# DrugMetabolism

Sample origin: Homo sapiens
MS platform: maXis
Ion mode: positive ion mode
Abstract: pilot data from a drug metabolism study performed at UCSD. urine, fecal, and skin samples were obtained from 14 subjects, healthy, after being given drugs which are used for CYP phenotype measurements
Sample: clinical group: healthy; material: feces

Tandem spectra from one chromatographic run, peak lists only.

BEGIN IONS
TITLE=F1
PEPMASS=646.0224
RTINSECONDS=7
644.011 100
635.119 5
617.056 6
542.442 6
509.860 5
506.470 5
502.268 6
495.321 8
490.862 7
435.883 6
408.881 9
388.802 6
337.104 39
END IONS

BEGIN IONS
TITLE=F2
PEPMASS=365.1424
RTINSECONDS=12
365.140 100
359.420 7
332.984 5
323.011 5
318.945 5
315.262 5
312.003 7
309.025 6
307.143 5
307.099 5
304.900 7
299.007 4
294.935 7
294.902 6
293.061 5
290.002 9
279.040 5
243.092 9
237.988 6
191.949 5
190.048 5
181.093 5
END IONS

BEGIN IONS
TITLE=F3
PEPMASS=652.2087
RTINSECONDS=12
637.855 4
623.024 5
608.335 5
602.038 4
596.975 5
590.853 5
581.133 4
562.062 6
537.548 5
534.898 6
534.149 5
490.149 6
480.884 5
443.033 5
415.358 5
394.910 5
383.098 10
338.108 13
337.104 100
263.003 5
261.006 14
98.947 4
END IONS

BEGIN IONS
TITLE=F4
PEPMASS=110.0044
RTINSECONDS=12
110.005 94
106.988 4
105.998 4
104.998 90
101.018 16
100.019 100
96.982 14
86.987 52
83.012 14
82.008 68
END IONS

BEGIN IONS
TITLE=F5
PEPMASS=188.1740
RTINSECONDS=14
188.172 100
186.056 5
181.996 5
181.930 4
179.107 5
177.975 4
177.038 4
171.145 15
170.045 5
165.116 5
161.044 4
158.079 5
147.112 11
147.014 4
145.055 10
141.064 5
139.083 6
130.081 12
123.074 5
117.100 11
116.056 4
101.075 7
END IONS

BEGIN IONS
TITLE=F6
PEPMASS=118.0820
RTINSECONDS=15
118.082 100
102.057 2
101.055 61
100.070 29
83.043 3
END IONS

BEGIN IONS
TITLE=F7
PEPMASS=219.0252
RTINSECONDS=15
219.026 100
217.046 9
217.009 9
213.947 8
211.103 9
209.047 16
201.088 8
200.128 13
196.112 9
191.040 15
188.005 10
186.117 12
182.033 8
175.117 13
173.089 10
157.096 9
152.993 9
148.059 26
147.103 8
132.961 10
130.997 8
100.070 15
END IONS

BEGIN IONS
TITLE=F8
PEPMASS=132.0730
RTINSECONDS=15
132.073 100
116.068 4
115.084 2
114.086 4
114.060 2
113.020 1
109.066 1
103.014 1
100.084 1
97.023 1
90.087 1
90.049 13
88.008 1
87.049 1
END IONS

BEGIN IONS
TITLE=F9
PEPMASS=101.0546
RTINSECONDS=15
101.056 100
83.043 21
82.052 2
END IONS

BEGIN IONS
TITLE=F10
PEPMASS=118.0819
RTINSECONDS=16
118.082 100
102.058 5
101.055 71
100.070 31
83.044 4
END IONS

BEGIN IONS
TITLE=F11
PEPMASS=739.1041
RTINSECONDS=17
706.774 5
624.023 5
622.034 21
563.903 5
559.952 7
531.111 5
528.968 7
524.902 7
507.055 5
505.904 8
504.067 4
477.913 4
456.991 7
431.510 7
403.422 9
354.027 7
338.109 6
184.059 6
119.087 7
118.082 100
101.053 14
100.068 6
END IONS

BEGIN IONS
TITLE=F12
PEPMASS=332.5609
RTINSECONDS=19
316.141 5
315.090 3
314.104 4
295.138 4
290.960 3
280.968 3
264.035 4
261.328 4
246.977 4
242.989 3
240.995 4
201.086 5
201.039 4
150.055 3
149.056 100
149.032 3
143.074 3
136.054 17
132.060 3
123.051 45
97.023 7
96.042 6
END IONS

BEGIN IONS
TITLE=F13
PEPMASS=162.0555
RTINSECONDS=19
162.056 100
145.026 25
139.070 13
133.005 8
127.015 6
125.007 8
120.006 5
117.051 7
116.049 35
104.076 12
88.033 23
END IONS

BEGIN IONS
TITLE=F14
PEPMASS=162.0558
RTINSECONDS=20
162.056 100
145.029 4
144.059 3
143.081 3
135.000 3
133.000 3
130.059 3
124.999 4
120.010 4
117.052 4
116.054 14
115.034 3
105.029 3
END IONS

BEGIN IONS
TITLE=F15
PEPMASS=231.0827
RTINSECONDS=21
231.083 100
214.109 1
213.161 2
207.970 4
207.007 3
184.107 6
184.020 1
180.037 2
179.000 4
175.114 2
174.078 4
168.098 1
168.071 1
166.095 2
150.963 3
149.074 2
143.079 2
116.026 1
101.065 2
101.015 1
100.070 4
95.043 2
END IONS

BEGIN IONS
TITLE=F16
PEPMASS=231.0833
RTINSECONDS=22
231.082 100
225.015 2
214.155 3
214.118 2
214.064 2
212.118 2
207.001 2
203.979 2
185.081 2
184.105 4
175.082 2
173.095 2
171.147 3
170.064 3
152.065 2
150.971 2
148.951 2
142.963 2
132.128 2
131.027 2
114.088 2
86.090 2
END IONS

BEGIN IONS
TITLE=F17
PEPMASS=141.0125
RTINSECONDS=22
141.014 100
128.067 12
125.021 6
96.075 7
90.944 5
83.089 7
81.005 10
79.053 7
END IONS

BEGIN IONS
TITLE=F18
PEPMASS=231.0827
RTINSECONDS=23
231.081 100
217.118 10
214.117 12
208.012 10
207.017 7
194.074 6
188.993 6
187.109 7
184.103 8
184.001 10
174.987 5
171.059 12
168.097 8
159.945 9
159.025 12
148.014 7
100.070 6
END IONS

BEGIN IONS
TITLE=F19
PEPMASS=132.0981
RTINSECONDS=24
132.099 37
114.052 2
87.090 3
86.090 100
86.054 5
END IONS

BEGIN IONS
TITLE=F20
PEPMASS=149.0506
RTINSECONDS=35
130.965 37
114.020 42
105.027 100
END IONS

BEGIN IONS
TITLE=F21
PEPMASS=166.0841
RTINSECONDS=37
166.084 80
149.057 3
144.996 3
143.993 2
137.950 2
132.053 2
131.060 2
131.043 1
128.016 3
125.986 2
121.081 6
120.077 100
119.932 2
107.042 4
106.033 2
103.050 2
102.960 3
84.955 5
END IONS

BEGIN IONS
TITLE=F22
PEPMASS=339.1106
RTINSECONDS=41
339.112 11
337.104 100
326.924 1
323.229 2
316.089 3
314.999 1
296.946 1
245.019 1
234.897 1
169.035 1
END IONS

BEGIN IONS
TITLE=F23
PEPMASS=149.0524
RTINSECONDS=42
149.055 100
132.079 5
132.000 9
130.001 3
105.028 10
89.927 3
82.009 5
80.986 3
END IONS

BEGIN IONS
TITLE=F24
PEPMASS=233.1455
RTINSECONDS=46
233.142 100
211.919 42
187.140 53
179.002 47
160.990 84
149.976 47
90.969 63
END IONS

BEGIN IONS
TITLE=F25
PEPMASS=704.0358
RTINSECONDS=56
676.810 9
650.830 5
645.012 10
644.008 100
643.474 5
640.998 8
612.623 4
610.742 4
599.776 7
584.721 8
580.720 4
515.763 6
512.847 5
491.958 11
467.860 5
467.468 4
406.852 5
365.126 9
337.096 6
323.022 7
END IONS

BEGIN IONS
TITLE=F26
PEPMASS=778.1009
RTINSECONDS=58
696.421 4
689.364 7
685.414 5
683.936 4
643.998 6
643.837 4
622.021 10
618.230 7
602.589 5
587.941 5
581.838 5
553.889 7
488.936 5
420.853 6
403.925 6
391.670 9
354.941 5
185.118 6
159.087 4
158.085 16
157.080 100
157.060 7
END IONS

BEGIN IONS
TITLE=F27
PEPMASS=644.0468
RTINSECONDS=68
610.352 47
590.767 62
557.056 56
531.835 47
503.656 53
501.982 100
476.539 65
444.915 62
338.091 53
260.932 68
END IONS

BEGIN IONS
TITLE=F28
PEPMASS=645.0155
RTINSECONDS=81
645.018 100
622.022 26
582.035 24
552.920 27
545.691 31
517.022 23
503.538 40
496.760 27
442.918 24
432.802 29
398.945 29
389.073 43
384.900 33
366.930 29
342.061 26
294.835 27
136.933 27
134.999 57
END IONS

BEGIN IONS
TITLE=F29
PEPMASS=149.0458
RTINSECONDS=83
130.081 74
105.061 100
97.004 59
END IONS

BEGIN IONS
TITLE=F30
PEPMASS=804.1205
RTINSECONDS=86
766.854 6
757.744 8
704.294 8
679.871 6
644.042 16
644.013 16
639.837 7
636.683 6
610.973 6
599.976 6
598.743 7
587.777 8
561.706 8
539.704 6
453.441 7
448.818 6
410.788 6
337.100 5
184.099 8
183.098 100
183.074 9
165.087 6
END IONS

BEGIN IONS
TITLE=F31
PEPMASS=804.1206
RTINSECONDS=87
774.843 5
748.652 4
688.795 3
680.835 4
675.970 4
664.327 4
645.002 5
644.010 15
628.934 4
595.718 7
588.792 3
575.748 3
569.865 4
506.041 4
464.848 5
411.045 3
391.007 4
316.198 4
252.933 6
184.103 13
183.095 100
END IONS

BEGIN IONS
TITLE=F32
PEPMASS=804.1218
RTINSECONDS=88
756.595 3
734.801 4
715.345 3
704.952 3
699.812 3
684.664 4
647.951 3
646.355 4
644.010 26
601.864 3
593.330 4
586.915 5
519.564 3
496.822 5
429.142 4
401.845 3
348.172 3
185.044 3
184.103 17
183.098 100
END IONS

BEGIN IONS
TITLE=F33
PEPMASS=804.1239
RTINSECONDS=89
705.980 3
691.814 3
690.840 3
674.380 3
668.715 3
667.034 3
648.754 3
647.013 2
645.011 5
644.016 17
643.976 10
605.438 3
579.181 2
454.871 3
411.977 3
386.388 5
295.906 3
186.105 2
184.098 16
183.099 100
183.022 3
181.073 5
END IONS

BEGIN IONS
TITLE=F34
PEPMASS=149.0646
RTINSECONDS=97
130.016 62
107.945 50
105.025 100
END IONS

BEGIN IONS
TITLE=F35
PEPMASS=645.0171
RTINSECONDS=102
601.168 43
570.985 45
563.189 38
547.044 60
522.812 43
515.952 67
510.772 45
491.031 50
490.572 98
489.313 38
449.779 52
407.082 64
372.760 43
368.871 50
367.028 38
337.112 43
323.870 69
115.036 100
END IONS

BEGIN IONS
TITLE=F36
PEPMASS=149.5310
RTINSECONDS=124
138.014 86
132.963 100
END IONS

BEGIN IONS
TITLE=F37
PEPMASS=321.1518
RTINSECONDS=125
321.151 100
319.139 30
319.094 6
304.150 8
303.136 25
296.911 9
275.095 9
272.806 6
259.063 7
259.023 6
251.078 8
224.981 5
223.103 5
217.963 9
212.983 7
189.018 8
185.075 8
98.985 6
85.020 7
END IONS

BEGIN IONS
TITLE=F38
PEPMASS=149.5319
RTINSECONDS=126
105.031 100
89.056 22
88.013 30
END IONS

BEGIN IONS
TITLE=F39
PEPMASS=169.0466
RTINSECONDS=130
169.049 100
163.008 4
151.095 5
151.036 5
149.952 4
141.050 12
139.052 6
111.927 4
109.062 5
109.017 11
93.027 5
END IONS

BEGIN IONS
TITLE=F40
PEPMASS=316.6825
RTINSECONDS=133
314.118 4
308.174 6
301.171 3
301.138 4
299.100 5
298.690 5
290.681 4
290.207 3
277.057 5
266.941 4
266.146 4
250.938 4
223.059 4
217.033 4
180.078 5
177.023 3
150.058 21
149.055 100
149.032 5
146.922 5
127.034 4
105.030 7
END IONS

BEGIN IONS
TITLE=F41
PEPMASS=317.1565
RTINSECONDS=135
317.159 16
307.079 3
298.038 4
290.163 4
290.071 5
276.888 3
260.118 5
259.094 3
239.147 2
229.991 3
216.115 2
215.121 3
215.054 2
193.025 4
187.111 3
151.060 3
150.073 7
149.056 100
148.109 3
148.070 3
129.053 3
105.028 4
END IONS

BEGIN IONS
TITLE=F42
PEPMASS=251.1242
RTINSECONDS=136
251.124 100
247.083 5
237.068 7
237.045 9
230.963 7
197.020 10
166.033 7
157.001 9
153.049 8
END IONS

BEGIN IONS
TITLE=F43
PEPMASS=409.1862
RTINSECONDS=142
409.189 25
407.232 5
407.185 14
391.093 15
373.087 10
366.871 4
363.108 3
348.108 6
347.107 41
313.126 4
299.052 6
298.056 12
297.053 100
280.046 3
279.041 15
253.064 20
239.046 3
234.023 7
223.054 3
214.071 7
213.068 12
184.035 4
END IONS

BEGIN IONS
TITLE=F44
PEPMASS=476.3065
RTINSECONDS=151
476.313 52
461.293 16
460.287 33
459.281 100
459.216 16
390.987 12
349.200 18
337.108 17
315.186 14
297.096 12
279.081 20
242.053 12
221.140 11
178.115 13
177.105 16
164.920 14
134.094 16
134.042 15
133.082 52
112.046 14
97.025 11
89.051 19
END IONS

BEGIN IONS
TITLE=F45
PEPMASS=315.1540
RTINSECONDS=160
315.158 23
313.204 3
307.177 6
279.021 3
268.947 4
250.112 4
242.910 4
240.116 4
237.112 3
225.037 4
188.104 3
156.993 3
150.059 13
149.057 100
149.029 4
149.000 4
144.106 4
144.075 4
133.079 4
105.036 5
97.052 3
89.056 4
END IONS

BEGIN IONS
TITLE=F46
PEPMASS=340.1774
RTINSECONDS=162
340.177 100
338.109 32
337.671 4
337.106 2
327.977 2
323.869 2
323.099 3
305.141 2
297.112 2
297.041 3
284.690 5
252.989 2
239.146 2
232.038 3
226.015 2
219.149 2
212.032 3
197.998 2
165.049 2
163.071 11
157.012 2
108.071 2
END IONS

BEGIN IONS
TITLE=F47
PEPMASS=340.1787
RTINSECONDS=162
340.177 100
338.171 6
338.107 100
337.674 11
309.841 6
304.149 8
301.133 8
298.999 7
291.049 6
266.014 5
265.093 6
250.927 6
233.069 5
225.152 8
212.982 8
211.132 6
164.073 5
163.069 9
149.057 6
123.074 9
105.026 7
89.055 7
END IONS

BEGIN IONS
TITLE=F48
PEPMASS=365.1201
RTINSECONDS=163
363.154 37
362.690 100
362.659 36
349.193 23
349.141 44
343.062 24
328.227 28
324.081 35
309.170 25
307.054 37
285.008 33
277.085 36
265.073 25
255.055 27
250.042 25
243.094 31
215.028 25
197.165 28
195.109 37
148.116 25
145.101 37
100.070 45
END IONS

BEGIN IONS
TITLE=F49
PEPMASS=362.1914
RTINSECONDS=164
362.193 100
360.191 2
359.690 8
346.095 2
341.165 3
338.678 3
317.905 3
314.167 2
307.127 2
285.024 2
283.055 2
249.144 2
239.138 2
234.077 2
219.138 2
211.022 2
163.074 3
151.109 2
149.034 2
133.062 3
105.029 3
89.059 4
END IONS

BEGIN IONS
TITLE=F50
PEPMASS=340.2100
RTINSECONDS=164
340.209 8
338.199 9
338.111 100
307.111 7
291.063 8
258.049 7
235.975 8
221.138 11
205.073 7
199.124 7
177.121 10
163.073 11
153.081 7
147.089 8
146.090 9
133.081 30
124.078 19
102.063 17
97.061 7
95.080 7
89.053 9
80.050 7
END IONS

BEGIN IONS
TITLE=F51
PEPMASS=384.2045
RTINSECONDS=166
384.205 100
382.221 2
381.190 2
369.099 2
364.082 2
352.037 3
326.959 2
322.041 2
321.132 2
308.093 2
307.136 2
289.141 2
223.114 2
209.036 2
199.066 2
188.105 2
166.093 2
155.103 2
153.055 2
144.075 4
133.084 2
89.053 3
END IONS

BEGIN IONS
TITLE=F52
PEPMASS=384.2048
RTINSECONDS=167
384.204 100
382.207 4
382.158 2
373.712 2
373.209 4
363.928 3
351.202 4
319.044 3
318.936 3
313.108 3
313.072 3
270.048 2
252.161 3
249.159 3
243.013 2
237.059 3
210.037 3
200.102 2
166.054 3
149.062 3
135.101 4
89.053 3
END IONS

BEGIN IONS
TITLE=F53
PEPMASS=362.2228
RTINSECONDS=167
355.115 34
353.216 32
345.175 38
331.117 29
320.964 32
317.185 37
314.064 26
250.085 38
208.974 34
207.116 38
199.123 40
184.136 31
164.073 31
163.076 72
159.957 34
153.060 28
133.065 48
120.075 38
105.067 51
101.053 40
89.054 100
END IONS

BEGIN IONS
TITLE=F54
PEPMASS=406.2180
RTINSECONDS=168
406.217 100
404.226 3
403.201 2
395.728 3
395.238 3
389.078 1
375.017 1
358.138 3
346.123 2
338.074 2
296.121 1
286.977 2
284.141 1
273.170 1
255.015 1
254.140 1
242.073 1
241.115 1
210.109 1
188.091 2
166.086 2
144.078 1
END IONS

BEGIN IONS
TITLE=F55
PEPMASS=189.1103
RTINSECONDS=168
189.109 100
181.122 4
172.190 4
172.105 4
171.102 26
171.069 4
158.039 4
153.091 6
147.966 3
143.109 4
125.092 35
123.033 5
108.050 6
99.944 4
97.097 25
83.079 4
END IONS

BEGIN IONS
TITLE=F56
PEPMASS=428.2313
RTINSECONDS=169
428.230 100
426.217 3
425.724 5
417.745 3
417.237 3
383.698 2
319.127 2
291.071 2
283.177 1
247.185 1
233.071 2
232.071 2
210.110 3
188.100 5
177.110 2
166.080 1
161.071 1
155.095 1
133.080 2
127.037 1
109.067 2
89.054 2
END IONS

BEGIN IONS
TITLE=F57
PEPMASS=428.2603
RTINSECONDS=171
426.731 8
426.117 8
417.238 8
380.702 11
375.198 7
363.269 7
319.199 10
287.175 8
221.139 12
210.111 10
199.131 19
186.115 15
183.132 9
180.118 8
177.110 41
155.094 19
133.081 100
124.076 27
120.069 11
102.063 26
89.055 75
80.049 11
END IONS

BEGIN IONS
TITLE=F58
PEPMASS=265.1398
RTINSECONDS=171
265.142 100
253.083 7
243.076 7
242.072 7
241.100 4
235.125 6
215.972 6
214.100 8
208.124 5
208.094 5
205.019 5
197.006 6
195.936 6
188.150 5
182.071 8
172.951 13
162.997 4
116.993 4
END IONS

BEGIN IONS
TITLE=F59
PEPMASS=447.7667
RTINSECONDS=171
446.130 38
439.756 100
439.263 36
428.758 22
428.261 23
425.729 23
407.071 37
298.170 30
276.165 30
261.145 22
254.139 53
240.109 24
197.952 32
189.108 25
188.101 42
177.112 33
166.087 81
133.081 44
130.084 21
107.064 21
90.058 24
89.058 38
END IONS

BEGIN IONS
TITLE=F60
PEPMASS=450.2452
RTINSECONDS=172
450.246 100
448.232 3
447.737 13
447.247 2
439.758 6
439.255 4
423.685 2
417.223 2
407.041 3
390.868 2
276.147 2
254.131 3
233.088 2
210.116 4
188.101 3
177.107 3
177.037 2
166.082 2
155.086 2
144.075 5
133.083 5
89.059 2
END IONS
